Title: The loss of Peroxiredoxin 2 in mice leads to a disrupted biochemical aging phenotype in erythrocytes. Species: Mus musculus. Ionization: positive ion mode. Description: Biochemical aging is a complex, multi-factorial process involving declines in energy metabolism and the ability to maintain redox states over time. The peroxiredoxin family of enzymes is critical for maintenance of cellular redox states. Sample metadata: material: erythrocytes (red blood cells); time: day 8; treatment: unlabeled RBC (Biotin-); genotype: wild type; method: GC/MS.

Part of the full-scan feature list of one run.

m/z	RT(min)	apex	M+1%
131.1	4.36	2.1e6	-
88.1	4.36	2.1e6	-
58.1	4.36	1.7e6	-
55.0	4.36	1.5e6	-
101.1	4.36	1.1e6	-
71.1	4.36	1.0e6	-
132.2	4.36	8.7e5	-
115.4	4.36	8.5e5	-
87.1	4.36	8.2e5	-
77.0	4.36	7.6e5	8
61.0	4.36	7.2e5	9
52.1	4.36	7.1e5	-
102.0	4.36	6.9e5	-
57.1	4.36	6.6e5	-
129.0	4.36	6.4e5	-
103.0	4.36	4.6e5	16
188.2	4.36	4.6e5	-
70.1	4.36	4.3e5	-
89.1	4.36	4.2e5	14
60.1	4.36	4.1e5	-
203.1	4.36	3.8e5	22
51.3	4.36	3.1e5	-
144.5	4.36	7.5e5	-
175.1	4.36	3.8e5	-
221.2	4.42	6.3e5	-
103.1	4.46	7.0e5	-
72.2	4.46	6.0e5	-
192.1	4.46	4.6e5	-
188.1	4.46	3.0e5	16
73.0	4.46	4.8e6	9
77.2	4.49	3.5e5	-
75.1	4.49	5.4e5	-
160.2	4.49	3.1e5	12
217.2	4.60	3.9e5	19
147.1	4.61	2.8e6	14
217.0	4.61	4.9e5	15
72.2	4.61	4.7e5	-
203.2	4.69	3.2e5	13
143.1	4.69	2.5e6	14
75.0	4.69	1.0e6	-
